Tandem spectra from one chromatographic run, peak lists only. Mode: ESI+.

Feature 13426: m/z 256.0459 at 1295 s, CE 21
Mass      height
256.046   9999
194.009   5594
125.107   903

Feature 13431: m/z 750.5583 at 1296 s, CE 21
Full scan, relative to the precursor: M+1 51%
Mass      height
750.558   6000
88.112    9999

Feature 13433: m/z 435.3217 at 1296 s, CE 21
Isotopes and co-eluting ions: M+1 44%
Mass      height
435.324   9999
161.892   3447
65.024    3496
53.054    2905

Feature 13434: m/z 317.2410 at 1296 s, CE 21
Mass      height
195.804   1082
173.125   1198
102.128   9999

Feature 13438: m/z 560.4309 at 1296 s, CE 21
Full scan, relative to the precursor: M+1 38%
Mass      height
366.937   6103
281.307   6342
228.007   7021
170.154   9999
155.964   5229
130.143   6118
90.969    5839

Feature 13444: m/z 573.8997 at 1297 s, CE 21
Mass      height
506.086   9999
425.689   9389
359.050   9047
341.928   8959
317.760   8603
213.125   8525

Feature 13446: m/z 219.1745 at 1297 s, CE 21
Mass      height
219.174   9999
155.876   217
103.878   215
98.932    207

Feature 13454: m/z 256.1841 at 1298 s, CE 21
Mass      height
256.184   9999
194.009   357
157.080   51
125.107   56

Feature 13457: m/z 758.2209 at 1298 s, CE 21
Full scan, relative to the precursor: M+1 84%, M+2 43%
Mass      height
758.221   9999
503.110   1623
429.089   1216
415.036   1326
359.029   1216
355.071   1399
341.019   779
299.061   2817
281.051   1369
239.095   536
235.992   337
227.164   355
225.043   511
221.085   577
190.173   323
167.055   352
159.965   340
149.045   754
129.138   369
102.128   440

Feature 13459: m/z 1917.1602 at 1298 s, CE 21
Mass      height
1857.872  8398
1364.971  9999
1341.849  8998
943.019   9550
321.388   8373
276.309   8954
257.306   8124
241.467   8110
182.314   7411

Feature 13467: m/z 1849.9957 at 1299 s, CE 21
Mass      height
1816.521  9999
1190.081  8964
987.745   9472
774.116   8471
714.594   8095
622.781   8949
614.144   8700
604.003   8647
595.866   7958
430.699   9760
404.073   8988
347.565   8578
331.939   9599
248.734   8861
234.896   8876
228.196   9179
158.573   8183

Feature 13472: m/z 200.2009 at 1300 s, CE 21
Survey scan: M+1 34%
Mass      height
200.201   9999
168.175   88
140.143   3259

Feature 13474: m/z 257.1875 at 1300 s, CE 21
Mass      height
257.188   9999
196.005   101
195.013   231
143.956   80
116.102   82
114.964   97
90.925    86

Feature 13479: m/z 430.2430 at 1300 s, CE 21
Mass      height
430.244   9999
360.030   1027
327.393   748
204.828   848
158.964   8730
90.039    799
70.921    901
60.081    2622

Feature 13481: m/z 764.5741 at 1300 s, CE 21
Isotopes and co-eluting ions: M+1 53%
Mass      height
764.574   3440
102.128   9999

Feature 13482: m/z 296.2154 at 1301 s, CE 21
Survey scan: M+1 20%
Mass      height
296.215   9999
207.186   4555
125.107   2030
90.977    192

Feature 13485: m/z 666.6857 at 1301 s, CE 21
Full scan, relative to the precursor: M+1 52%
Mass      height
666.687   1678
604.607   432
565.567   1011
533.200   460
383.164   462
256.087   486
193.766   471
177.116   476
107.055   431
103.132   455
102.128   9999
78.986    436

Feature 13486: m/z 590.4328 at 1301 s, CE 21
Mass      height
590.431   2842
475.234   1534
414.877   1371
330.844   3767
102.128   9999
90.972    1256
78.959    1410

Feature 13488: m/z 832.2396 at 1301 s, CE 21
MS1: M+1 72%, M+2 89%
Mass      height
832.238   9999
819.566   734
580.916   608
355.071   5600
313.668   680
299.062   1395
281.051   922
239.095   744
221.085   1427
131.173   687

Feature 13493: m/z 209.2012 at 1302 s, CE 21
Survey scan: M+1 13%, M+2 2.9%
Mass      height
209.201   9999
149.023   373

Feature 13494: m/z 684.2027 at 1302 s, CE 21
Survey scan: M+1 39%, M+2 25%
Mass      height
684.203   9999
624.851   765
611.562   572
429.088   4370
420.895   658
400.985   790
384.717   500
376.253   490
359.028   2756
355.070   3398
349.681   542
341.017   2120
319.942   673
306.950   529
281.051   712
239.095   648
180.787   633
170.912   574
151.024   565
132.938   502
125.020   632
73.047    751

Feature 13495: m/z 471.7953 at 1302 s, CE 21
Mass      height
333.809   7328
324.113   7128
284.739   5937
102.128   9999

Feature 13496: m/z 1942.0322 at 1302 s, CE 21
Mass      height
1778.532  9999
724.761   7011
703.385   7026
599.473   7602
299.233   7734
298.758   7802
206.177   7333
185.967   9272

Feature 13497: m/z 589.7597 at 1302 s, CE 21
Mass      height
589.759   8686
347.029   2081
345.428   2074
330.845   8393
259.938   2174
246.301   2095
102.128   9999

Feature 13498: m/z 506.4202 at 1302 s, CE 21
Mass      height
441.243   8774
304.059   8583
116.143   7543
116.107   9999
109.904   8090
90.120    8896
62.988    6796

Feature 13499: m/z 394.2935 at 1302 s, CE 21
Mass      height
394.297   3918
209.117   9999
151.028   4155
150.026   4546
120.004   3313

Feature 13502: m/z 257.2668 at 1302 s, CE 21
Mass      height
257.267   9999
233.110   84
196.017   91
196.006   206
195.013   296
146.049   93
116.062   95
111.859   107
88.076    107
75.025    100
59.993    92

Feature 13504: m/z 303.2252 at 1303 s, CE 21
Mass      height
217.227   778
200.956   799
195.816   726
118.913   643
102.128   9999
96.895    676

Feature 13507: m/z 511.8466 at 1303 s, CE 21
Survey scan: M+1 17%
Mass      height
479.336   9203
469.799   8852
428.234   9999
335.304   8432
331.222   8549
288.217   8681
258.934   8085
243.254   8471
215.816   7768
212.860   8134
184.080   8261
61.898    7787

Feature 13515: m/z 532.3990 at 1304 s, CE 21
Mass      height
526.318   1952
504.772   1943
166.867   1922
142.123   9999
131.042   1748
98.904    2165

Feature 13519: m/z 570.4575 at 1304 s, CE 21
Mass      height
570.458   9999
533.940   2571
530.401   2231
527.293   2145
428.790   2263
218.745   2243
133.086   5454
89.060    3154

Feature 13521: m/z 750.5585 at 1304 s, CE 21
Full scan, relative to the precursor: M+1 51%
Mass      height
750.558   5449
88.112    9999

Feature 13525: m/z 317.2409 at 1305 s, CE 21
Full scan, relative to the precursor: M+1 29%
Mass      height
301.724   1207
248.236   971
102.128   9999
94.033    1150
84.047    1000
64.899    1017

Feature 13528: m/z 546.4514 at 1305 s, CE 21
Mass      height
518.322   2616
203.849   2564
156.138   9999
64.003    2367

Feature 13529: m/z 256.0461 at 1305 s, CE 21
Mass      height
256.046   9999
194.009   6185
125.107   890

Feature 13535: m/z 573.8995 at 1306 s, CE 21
Mass      height
331.666   7763
233.765   9525
184.169   9999
61.040    8251

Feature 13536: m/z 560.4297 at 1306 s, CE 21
Mass      height
539.796   4580
518.458   5302
488.358   4890
282.112   4987
241.862   5122
239.207   4987
170.154   9999
127.949   5917
85.921    5512
84.973    4934

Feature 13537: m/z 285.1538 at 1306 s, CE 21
Mass      height
285.153   9999
243.107   5759
241.091   1842
240.924   694
201.059   4226
199.044   1024
188.928   616
166.011   691
159.013   4063
128.033   764
116.966   2949
100.879   594
94.904    530

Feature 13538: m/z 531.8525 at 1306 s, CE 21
Mass      height
395.980   3408
333.946   3545
274.286   3271
253.120   3193
194.074   3662
142.123   9999
107.129   3347
98.937    3147
86.939    3015
74.947    3274
58.955    3266

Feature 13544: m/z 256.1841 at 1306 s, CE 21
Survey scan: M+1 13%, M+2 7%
Mass      height
256.184   9999
194.009   372
174.106   51

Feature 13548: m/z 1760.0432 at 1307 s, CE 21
Mass      height
1455.408  8749
943.340   8598
661.660   8754
624.849   9999
589.438   8593
504.375   9037
416.567   8632
387.881   9101
297.844   8998
273.387   8568
214.503   8129
188.092   7890
169.394   7821

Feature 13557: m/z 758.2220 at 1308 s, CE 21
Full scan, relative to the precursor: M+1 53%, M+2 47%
Mass      height
758.221   9999
503.105   953
496.374   274
429.089   1166
415.036   1583
359.029   1017
355.070   1152
346.979   306
341.019   601
299.061   2649
281.052   1421
239.095   572
225.043   627
221.084   702
167.055   301
149.045   1021
86.046    333

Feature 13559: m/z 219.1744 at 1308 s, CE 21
Mass      height
219.174   9999
195.841   250
195.158   284
113.873   280
80.116    246

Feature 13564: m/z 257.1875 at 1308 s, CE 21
Mass      height
257.188   9999
195.012   148
162.003   68
147.929   66
130.982   95
120.902   64
106.963   69
104.895   66
88.076    71
60.960    69

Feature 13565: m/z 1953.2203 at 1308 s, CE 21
Mass      height
1923.966  9999
1399.662  8764
451.238   8500
438.051   8066
389.708   7660
362.709   7895
192.524   7978
180.024   8691

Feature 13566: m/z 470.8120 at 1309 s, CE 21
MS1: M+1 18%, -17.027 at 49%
Mass      height
470.810   6240
453.785   7377
408.788   6215
395.158   4460
366.196   3977
363.789   9999
52.038    3764

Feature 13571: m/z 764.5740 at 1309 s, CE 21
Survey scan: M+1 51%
Mass      height
764.574   3388
102.128   9999

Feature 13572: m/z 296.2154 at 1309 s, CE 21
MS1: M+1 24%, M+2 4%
Mass      height
296.216   9999
207.186   4201
125.107   2173
90.977    295

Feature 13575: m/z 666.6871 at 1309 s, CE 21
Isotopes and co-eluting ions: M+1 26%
Mass      height
666.687   1955
602.081   676
541.759   604
498.009   574
283.284   571
268.736   549
186.986   559
136.994   560
102.128   9999
91.958    550

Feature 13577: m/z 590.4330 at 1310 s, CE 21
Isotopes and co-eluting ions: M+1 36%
Mass      height
505.287   1736
330.844   3291
323.316   1670
258.066   1546
145.006   1490
106.113   1623
102.128   9999
86.897    1550
64.977    1715

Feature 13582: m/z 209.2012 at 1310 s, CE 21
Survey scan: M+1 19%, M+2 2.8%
Mass      height
209.201   9999
149.023   247

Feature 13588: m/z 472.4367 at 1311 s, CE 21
Mass      height
158.217   5141
126.947   4926
102.128   9999
65.396    5512
61.307    6064
53.434    4543
50.717    4548
50.491    5234

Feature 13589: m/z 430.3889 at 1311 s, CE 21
Mass      height
430.389   783
412.377   541
360.030   621
318.751   618
311.295   773
296.896   611
158.964   9999
158.209   561
135.131   563
98.984    633
64.978    593
60.081    825

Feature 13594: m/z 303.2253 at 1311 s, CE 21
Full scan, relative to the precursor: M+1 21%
Mass      height
275.054   1093
253.859   932
176.155   1016
102.128   9999
63.085    1131

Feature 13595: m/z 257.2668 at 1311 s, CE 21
Mass      height
257.267   9999
245.971   160
243.068   194
196.005   152
195.013   465
106.063   176

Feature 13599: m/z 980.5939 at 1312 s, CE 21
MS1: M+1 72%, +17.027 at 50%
Mass      height
980.596   9999
848.833   948
828.768   811
613.568   867
507.892   981
399.467   882
239.188   762
232.773   792
211.878   846
202.089   1422
172.954   846
133.086   1460
105.070   1859

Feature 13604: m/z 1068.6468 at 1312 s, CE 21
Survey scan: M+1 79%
Mass      height
1068.644  9999
841.299   630
838.072   567
806.814   627
487.822   583
301.077   588
286.742   635
285.803   620
225.127   1154
202.096   731
175.977   552
133.086   2137

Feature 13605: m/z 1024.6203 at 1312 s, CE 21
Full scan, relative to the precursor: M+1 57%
Mass      height
1024.618  9999
921.630   643
907.546   707
796.492   655
380.116   589
373.217   629
225.127   1437
147.080   609
133.086   1819

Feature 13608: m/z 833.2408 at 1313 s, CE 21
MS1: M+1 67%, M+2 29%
Mass      height
833.241   9999
573.450   787
534.013   720
359.029   948
356.072   1876
355.070   2365
348.689   864
299.061   783
288.966   847
270.768   743
221.084   926
170.190   1394
158.965   857
133.086   1249
121.065   942
89.060    1167

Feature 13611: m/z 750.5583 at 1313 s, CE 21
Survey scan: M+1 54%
Mass      height
750.558   5366
88.112    9999

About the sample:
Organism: Homo sapiens; human cytomegalovirus
Instrument: Thermo Orbitrap Exploris 240
Study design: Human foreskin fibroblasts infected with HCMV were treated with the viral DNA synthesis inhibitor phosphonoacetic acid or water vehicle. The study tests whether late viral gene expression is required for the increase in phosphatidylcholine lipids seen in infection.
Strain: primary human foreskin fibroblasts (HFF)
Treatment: HCMV infection with phosphonoacetic acid
Dose: 100 ug/mL
Material: cultured primary fibroblast cells
Method: positive mode, reversed phase C18
Time: 72 hours post infection
Dataset: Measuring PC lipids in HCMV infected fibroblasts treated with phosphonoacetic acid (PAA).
